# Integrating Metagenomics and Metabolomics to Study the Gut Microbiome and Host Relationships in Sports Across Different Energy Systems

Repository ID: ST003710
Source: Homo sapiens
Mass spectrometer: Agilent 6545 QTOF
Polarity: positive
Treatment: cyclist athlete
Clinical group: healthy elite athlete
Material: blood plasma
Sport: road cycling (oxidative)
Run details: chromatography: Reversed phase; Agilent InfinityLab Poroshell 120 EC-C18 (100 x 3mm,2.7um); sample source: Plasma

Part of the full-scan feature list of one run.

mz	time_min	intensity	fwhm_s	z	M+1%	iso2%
512.336	10.49	3.2e4	5	1	25	-
372.311	10.49	1.8e4	5	1	22	-
258.280	10.51	1.0e4	5	1	23	-
518.325	10.52	6.0e4	4	1	26	4
357.279	10.54	2.0e4	4	1	31	6
304.301	10.57	1.2e5	5	1	21	3
494.325	10.64	3.6e5	4	1	25	5
516.307	10.64	2.0e4	4	1	25	-
184.073	10.64	1.4e4	5	1	9	-
299.139	10.64	1.0e4	5	1	16	-
104.107	10.64	9.7e3	5	-	-	-
482.325	10.66	4.3e4	6	1	26	6
337.274	10.82	1.7e4	6	1	22	-
478.294	10.84	2.0e4	5	1	29	-
502.293	10.89	1.6e4	5	1	26	-
619.259	10.89	1.2e4	5	-	-	-
520.342	10.90	1.2e6	4	1	34	6
184.074	10.90	1.7e5	5	1	6	-
542.323	10.90	8.5e4	5	1	33	-
1039.675	10.90	4.8e4	4	1	56	-
558.296	10.90	2.6e4	4	1	30	12
125.000	10.90	1.7e4	5	-	-	-
1061.655	10.90	1.1e4	3	-	-	-
504.307	10.92	2.6e4	5	1	26	-
104.107	10.92	2.0e4	6	1	6	-
1001.658	10.92	1.1e4	4	1	54	-
482.325	10.94	3.7e5	5	1	26	5
568.340	10.94	8.2e4	4	1	36	6
544.341	10.95	3.8e5	4	1	28	6
566.322	10.95	2.5e4	4	1	33	-
223.133	10.97	1.1e4	4	-	-	-
494.325	11.00	1.4e4	6	1	30	-
478.294	11.07	1.9e5	4	1	24	6
526.294	11.07	6.7e4	4	1	30	7
337.274	11.07	2.7e4	4	1	18	-
502.294	11.10	1.1e5	5	1	29	5
590.322	11.10	1.2e4	5	1	37	-
361.274	11.10	9.4e3	4	1	33	-
568.341	11.12	3.3e5	4	1	31	5
542.323	11.12	9.6e4	7	1	28	-
502.330	11.12	2.5e4	6	1	33	6
558.296	11.12	2.4e4	7	1	46	24
1092.586	11.12	1.9e4	6	1	65	27
1050.657	11.12	1.9e4	4	2	113	-
791.987	11.12	1.3e4	4	2	82	-
619.259	11.12	1.3e4	7	1	38	-
1021.626	11.12	1.2e4	4	1	60	-
562.309	11.12	1.0e4	7	1	31	19
521.346	11.14	1.3e6	6	1	24	3
1039.677	11.14	1.1e6	4	1	62	19
520.461	11.14	2.7e5	4	-	-	-
184.074	11.14	1.1e5	5	1	6	-
104.107	11.14	7.2e4	7	1	6	-
1061.656	11.14	4.8e4	4	1	66	-
522.391	11.14	3.0e4	5	-	-	-
1067.133	11.14	2.4e4	4	1	46	-
1066.130	11.14	1.9e4	4	-	-	-
1067.635	11.14	1.5e4	4	2	76	-
546.798	11.14	1.3e4	4	2	91	-
125.000	11.14	1.0e4	5	-	-	-
1063.674	11.15	4.5e5	4	1	58	19
1087.674	11.15	1.2e5	5	1	56	21
1063.159	11.15	1.1e4	4	-	-	-
544.343	11.17	1.3e6	5	1	39	7
1085.656	11.17	2.4e4	5	1	72	-
566.323	11.19	5.0e4	5	1	29	-
545.388	11.19	2.9e4	6	-	-	-
582.296	11.19	1.5e4	5	1	31	12
448.343	11.23	1.6e4	5	1	35	5
496.340	11.23	1.0e4	5	1	28	-
424.343	11.25	1.2e5	4	1	27	5
570.356	11.28	1.1e4	4	1	42	8
298.348	11.30	1.7e5	5	1	22	2
454.293	11.32	1.3e4	5	1	25	-
313.274	11.32	1.2e4	9	1	21	-
508.340	11.33	4.0e4	5	1	25	7
542.322	11.35	9.6e3	5	1	29	-
496.343	11.37	1.4e6	7	-	-	-
520.341	11.37	1.4e5	5	1	27	5
497.345	11.38	9.4e5	5	1	18	2
991.675	11.38	5.4e5	4	1	51	15
184.074	11.38	4.9e5	5	1	6	1
518.323	11.38	1.1e5	5	1	28	-
1013.656	11.38	5.8e4	4	1	57	-
125.000	11.38	3.9e4	5	-	-	-
534.296	11.38	3.0e4	5	1	26	12
1003.159	11.38	3.0e4	4	2	91	-
104.107	11.38	2.8e4	5	1	6	-
478.330	11.38	2.4e4	5	1	19	-
1016.667	11.38	1.7e4	4	1	31	-
1044.585	11.38	1.6e4	5	1	58	-
755.986	11.38	1.5e4	5	2	64	-
98.984	11.38	1.4e4	6	-	-	-
770.966	11.38	1.2e4	4	-	-	-
1004.662	11.38	1.0e4	4	-	-	-
595.258	11.40	1.4e4	6	1	57	17
1080.562	11.40	1.0e4	5	1	55	48
784.583	11.43	1.6e4	30	-	-	-
546.356	11.45	8.2e4	4	1	29	7
118.086	11.47	9.9e3	15	-	-	-
570.356	11.48	8.6e4	4	1	30	8
431.316	11.48	2.8e4	5	1	31	-
332.332	11.52	1.1e4	7	1	27	-
454.294	11.58	1.1e5	5	1	23	4
313.274	11.58	1.8e4	10	1	22	-
235.170	11.60	1.7e4	4	-	-	-
504.310	11.60	9.4e3	4	-	-	-
402.359	11.63	1.2e4	5	1	22	-
1080.565	11.63	9.3e3	3	-	-	-
1004.156	11.65	2.4e4	6	1	20	-
1004.659	11.65	1.1e4	6	-	-	-
991.681	11.66	1.5e6	5	1	93	39
497.348	11.66	1.5e6	7	1	37	5
496.435	11.66	6.7e5	5	-	-	-
496.457	11.66	4.6e5	5	-	-	-
496.482	11.66	3.7e5	5	-	-	-
184.074	11.66	2.1e5	5	1	6	1
104.107	11.66	1.2e5	7	1	6	-
478.330	11.66	5.3e4	5	1	26	5
1018.130	11.66	3.1e4	6	2	149	-
125.000	11.66	1.8e4	5	-	-	-
523.299	11.66	1.7e4	6	2	46	-
258.110	11.66	1.7e4	5	-	-	-
771.966	11.66	1.5e4	5	2	87	-
524.300	11.66	1.5e4	7	2	61	-
515.314	11.66	1.3e4	5	2	47	-
770.464	11.66	1.3e4	6	2	133	-
546.356	11.68	2.2e5	5	1	32	5
1041.690	11.68	1.1e5	4	1	59	21
522.797	11.68	1.4e4	7	1	55	65
1013.656	11.70	6.4e4	7	1	53	-
1002.657	11.70	2.0e4	6	2	116	-
755.986	11.70	1.2e4	8	1	34	-
1029.629	11.70	1.1e4	6	1	51	31
518.323	11.71	1.2e5	9	1	26	-
1015.638	11.71	3.1e4	5	1	63	-
534.296	11.71	3.0e4	9	1	27	11
1044.585	11.71	2.5e4	8	1	56	19
595.258	11.71	1.5e4	9	1	50	14
508.339	11.71	1.1e4	5	1	31	-
400.343	11.73	1.2e5	4	1	24	-
1080.563	11.73	9.8e3	5	1	66	48
480.309	11.73	9.6e3	4	-	-	-
538.309	11.73	9.1e3	13	-	-	-
522.357	11.80	7.0e5	5	1	28	5
332.332	11.80	8.9e4	5	1	24	2
544.338	11.80	4.5e4	5	1	32	-
528.309	11.80	1.3e4	5	1	32	7
560.312	11.80	9.9e3	5	1	35	-
284.332	11.85	6.3e4	6	1	23	-
570.357	11.86	6.8e4	4	1	36	6
372.348	11.89	2.0e4	5	1	31	-
540.367	11.94	9.7e3	4	1	28	-
480.309	11.98	8.1e4	4	1	28	4
510.356	11.98	2.6e4	4	1	27	-
339.290	11.98	1.0e4	5	1	25	-
426.359	11.99	1.9e5	4	1	27	6
438.299	12.01	1.5e4	5	1	27	-
546.355	12.03	2.9e4	5	1	26	7
482.362	12.04	2.1e5	4	1	27	5
1003.710	12.04	4.1e4	5	1	51	18
504.345	12.04	2.1e4	5	1	26	7
523.361	12.06	1.1e6	5	1	20	3
1043.706	12.06	5.3e5	4	1	56	18
544.338	12.06	1.3e5	7	1	29	-
104.107	12.06	6.0e4	6	1	6	-
1065.687	12.06	5.5e4	4	1	65	48
184.074	12.06	5.2e4	6	1	6	-
560.312	12.06	3.6e4	6	1	28	11
524.408	12.06	2.1e4	4	-	-	-
1096.617	12.06	1.7e4	5	1	70	31
1054.689	12.06	1.6e4	4	2	140	-
621.275	12.06	1.3e4	7	1	42	10
1070.161	12.06	1.1e4	4	2	133	-
795.011	12.06	1.1e4	4	2	83	-
1001.695	12.08	2.1e4	4	1	59	-
480.346	12.09	2.1e5	4	1	24	-
502.328	12.11	1.0e4	5	1	28	-
445.296	12.19	2.7e4	4	1	29	-
399.251	12.19	2.6e4	5	1	24	-
548.372	12.21	9.4e3	5	1	26	-
522.357	12.22	3.0e5	5	1	27	6
233.190	12.22	2.7e4	5	1	16	-
544.338	12.22	2.2e4	5	1	31	-
572.372	12.24	3.9e4	5	1	35	9
510.357	12.26	1.9e5	4	1	27	4
532.338	12.26	1.5e4	4	1	32	6
326.379	12.36	1.2e5	5	1	23	3
508.377	12.42	8.7e4	5	1	31	-
510.357	12.44	3.3e5	5	1	26	5
532.339	12.44	2.6e4	5	1	30	5
104.107	12.44	1.2e4	5	-	-	-
184.074	12.44	9.1e3	6	-	-	-
548.372	12.46	6.9e4	5	1	31	6
447.312	12.47	9.7e3	5	-	-	-
223.064	12.55	1.8e4	4	-	-	-
281.052	12.55	1.0e4	4	-	-	-
762.559	12.59	1.8e4	7	1	45	13
243.175	12.59	1.5e4	5	-	-	-
149.024	12.62	2.7e5	5	1	8	1
129.018	12.62	4.8e4	5	1	4	-
121.029	12.62	3.1e4	5	1	7	-
185.081	12.62	3.1e4	5	1	12	-
383.205	12.62	2.3e4	4	1	23	-
718.533	12.62	2.2e4	6	1	49	13
111.008	12.62	1.7e4	5	-	-	-
361.223	12.62	1.6e4	5	1	19	-
259.155	12.62	1.4e4	5	1	11	-
548.372	12.62	1.1e4	5	-	-	-
139.003	12.62	9.3e3	5	-	-	-
301.142	12.62	9.2e3	5	1	24	-
782.572	12.64	5.8e5	5	1	48	-
758.572	12.64	3.5e5	5	1	44	-
760.586	12.64	1.6e5	4	1	36	10
786.601	12.64	1.0e5	5	1	44	17
808.586	12.64	6.6e4	5	1	50	-
756.555	12.64	2.6e4	5	1	44	-
794.607	12.64	2.2e4	5	1	53	33
768.591	12.64	2.2e4	5	1	44	-
703.577	12.64	1.8e4	4	1	42	-
834.601	12.64	1.6e4	5	1	58	-
742.576	12.64	1.5e4	5	1	54	-
766.576	12.64	1.5e4	5	1	62	-
732.555	12.64	1.4e4	5	1	36	25
494.361	12.64	1.4e4	4	1	27	-
806.576	12.64	1.1e4	11	1	46	-
744.591	12.64	1.1e4	5	1	52	35
184.074	12.64	1.0e4	6	-	-	-
508.378	12.64	1.0e4	5	1	40	-
812.615	12.64	1.0e4	4	1	51	-
729.592	12.64	9.4e3	5	1	53	-
674.506	12.65	2.6e4	6	1	43	10
118.086	12.65	1.0e4	67	-	-	-
630.479	12.70	2.8e4	6	1	39	10
586.453	12.74	3.2e4	5	1	29	7
542.427	12.75	3.2e4	6	1	28	7
498.401	12.79	3.1e4	5	1	24	4
430.390	12.80	6.3e4	5	1	28	5
339.196	12.80	2.6e4	5	1	21	-
454.374	12.82	2.5e4	5	1	25	-
482.324	12.84	1.7e4	4	1	18	-
393.322	12.84	1.2e4	6	1	25	-
410.348	12.84	1.2e4	6	1	25	-
341.306	12.84	1.1e4	4	1	38	-
428.374	12.85	7.1e4	4	1	29	-
349.295	12.85	1.2e4	6	1	21	-
854.584	12.87	1.1e4	7	1	53	22
360.364	12.90	3.6e4	5	1	31	-
562.328	12.92	2.1e4	5	1	30	-
810.559	12.92	2.0e4	8	1	45	17
805.556	12.92	9.5e3	25	-	-	-
524.374	12.93	1.2e6	5	1	34	6
184.074	12.93	1.4e5	5	1	6	-
546.354	12.93	1.0e5	5	1	29	7
1047.737	12.93	3.1e4	4	1	58	-
125.000	12.93	1.2e4	6	-	-	-
766.532	12.95	3.0e4	8	1	43	-
722.506	12.98	3.6e4	7	1	40	12
678.480	13.02	4.2e4	7	1	39	8
312.363	13.03	1.2e4	7	1	27	-
634.453	13.05	4.3e4	8	1	39	10
400.379	13.05	2.8e4	4	1	30	5
590.427	13.10	3.6e4	7	1	38	8
338.342	13.12	1.1e4	47	-	-	-
482.325	13.13	1.3e5	4	1	28	4
341.306	13.13	1.7e4	4	1	23	-
547.403	13.13	1.0e4	14	1	25	-
504.307	13.13	9.8e3	4	1	23	-
360.290	13.15	1.1e4	4	-	-	-
502.374	13.17	2.0e4	7	1	34	11
804.553	13.17	1.9e4	22	-	-	-
546.400	13.20	3.2e4	14	-	-	-
104.107	13.21	6.2e4	6	1	5	-
506.361	13.21	2.0e4	6	1	34	7
1074.194	13.21	1.5e4	5	2	122	-
553.331	13.21	1.4e4	5	1	29	-
524.384	13.23	1.5e6	4	-	-	-
525.378	13.23	1.3e6	6	1	25	3
1047.740	13.23	1.1e6	5	1	62	20
524.492	13.23	2.8e5	4	-	-	-
1069.719	13.23	8.8e4	5	1	57	19
184.073	13.23	7.1e4	6	1	6	-
552.331	13.23	2.0e4	5	2	55	-
1058.720	13.23	2.0e4	5	2	134	-
814.013	13.23	1.8e4	5	2	80	-
1085.692	13.23	9.7e3	5	1	68	52
562.328	13.25	3.9e4	8	1	36	14
546.354	13.26	1.9e5	9	1	29	5
646.280	13.28	9.1e3	6	1	44	23
257.190	13.30	1.9e4	5	1	23	-
185.118	13.51	4.6e4	5	1	10	-
550.388	13.51	4.2e4	5	1	33	-
139.112	13.51	3.2e4	5	1	10	5
121.101	13.51	1.4e4	5	-	-	-
309.204	13.51	1.2e4	10	1	16	46
466.330	13.59	1.9e4	5	1	21	-
111.117	13.61	2.9e4	6	1	11	-
69.070	13.61	1.5e4	5	-	-	-
510.393	13.68	4.9e4	6	1	30	-
508.377	13.69	2.3e4	5	1	31	-
512.415	13.69	1.1e4	4	1	23	-
336.327	13.74	1.2e4	8	1	27	-
325.180	13.74	1.1e4	5	1	23	-
363.311	13.78	9.8e3	5	1	28	-
538.387	13.78	9.6e3	7	1	33	-
485.291	13.89	1.6e4	5	1	34	-
98.961	13.89	1.6e4	137	-	-	-
619.492	13.89	1.2e4	25	-	-	-
804.553	13.99	2.6e4	47	-	-	-
450.319	14.01	9.9e3	3	-	-	-
538.388	14.04	2.5e4	5	1	29	-
340.395	14.04	1.2e4	7	1	25	-
485.293	14.06	1.3e6	5	1	41	8
133.101	14.06	3.4e5	5	1	11	-
507.273	14.06	3.2e5	5	1	31	5
502.318	14.06	2.9e5	5	1	30	7
523.247	14.06	2.2e5	5	1	32	10
189.113	14.06	2.0e5	5	1	11	-
986.601	14.06	1.8e5	4	1	60	21
149.096	14.06	1.6e5	5	1	11	-
337.202	14.06	1.6e5	5	1	21	3
171.102	14.06	1.3e5	5	1	11	-
991.556	14.06	1.1e5	5	1	69	22
153.091	14.06	4.5e4	5	1	7	-
127.076	14.06	4.4e4	5	-	-	-
104.062	14.06	3.8e4	5	-	-	-
1007.530	14.06	3.5e4	5	1	59	27
111.081	14.06	3.2e4	5	-	-	-
351.181	14.06	2.7e4	5	1	23	-
319.191	14.06	2.2e4	5	1	18	-
85.065	14.06	2.1e4	5	-	-	-
105.070	14.06	1.9e4	5	-	-	-
467.280	14.06	1.9e4	5	1	32	-
103.054	14.06	1.5e4	5	-	-	-
586.375	14.06	1.2e4	5	1	30	-
487.339	14.06	1.1e4	5	1	15	-
125.096	14.06	1.1e4	5	-	-	-
129.091	14.06	9.8e3	5	-	-	-
530.349	14.07	5.1e4	5	1	34	6
516.333	14.07	2.1e4	6	1	33	-
147.081	14.07	1.6e4	5	-	-	-
118.086	14.07	1.3e4	61	-	-	-
223.064	14.11	1.2e4	4	-	-	-
75.946	14.16	1.1e4	131	-	-	-
223.064	14.20	2.4e4	4	1	19	19
281.052	14.20	1.5e4	4	1	24	-
297.083	14.20	1.4e4	4	-	-	-
225.043	14.20	1.1e4	4	-	-	-
371.102	14.20	1.0e4	4	-	-	-
352.322	14.22	1.3e4	7	1	27	-
614.485	14.24	1.2e4	9	1	32	-
570.459	14.29	1.0e4	9	1	38	-
427.304	14.30	1.8e4	5	1	23	-
526.432	14.32	1.0e4	9	1	33	-
398.234	14.45	3.7e4	4	1	23	-
149.023	14.45	3.6e4	6	1	8	-
378.335	14.50	1.3e4	5	1	21	-
338.342	14.52	7.6e4	11	1	25	-
256.264	14.52	1.2e4	5	-	-	-
672.490	14.57	9.8e3	5	1	49	-
378.335	14.60	1.2e4	5	-	-	-
572.453	14.62	1.3e4	5	1	44	17
628.464	14.63	1.1e4	5	1	36	-
677.551	14.65	1.1e4	35	-	-	-
311.165	14.67	2.1e4	5	1	23	-
310.311	14.68	1.6e4	5	-	-	-
675.545	14.72	1.1e5	34	1	41	-
584.438	14.72	1.3e4	4	1	34	-
697.527	14.73	1.3e4	29	1	46	-
755.543	14.73	1.2e4	77	-	-	-
758.627	14.75	3.6e4	29	-	-	-
540.411	14.78	1.4e4	5	1	30	-
310.311	14.80	1.5e4	4	1	29	-
465.218	14.80	1.3e4	4	-	-	-
313.274	14.82	2.0e4	4	-	-	-
379.227	14.83	1.3e4	5	1	33	-
368.426	14.87	9.5e4	7	1	27	4
496.385	14.87	1.2e4	5	1	30	-
552.403	14.90	2.7e4	6	1	31	6
269.227	14.90	1.8e4	4	1	31	-
282.280	14.90	1.6e4	5	-	-	-
452.359	14.96	1.3e4	4	1	31	-
809.648	15.03	1.2e4	17	-	-	-
785.648	15.03	1.0e4	60	-	-	-
408.333	15.06	1.0e4	4	-	-	-
313.275	15.08	7.6e4	4	1	20	-
239.238	15.08	3.4e4	5	1	22	-
353.267	15.08	2.7e4	4	1	21	-
257.248	15.08	1.9e4	5	-	-	-
109.101	15.08	1.6e4	5	-	-	-
95.086	15.08	1.4e4	5	-	-	-
691.531	15.08	1.4e4	4	1	45	-
331.285	15.08	1.2e4	4	-	-	-
123.117	15.08	9.7e3	5	-	-	-
619.492	15.10	1.6e4	13	1	37	12
376.319	15.10	1.3e4	5	1	28	-
336.327	15.11	1.5e4	10	1	27	-
732.555	15.13	4.5e4	87	1	42	-
754.540	15.13	2.6e4	77	-	-	-
337.167	15.13	1.3e4	5	-	-	-
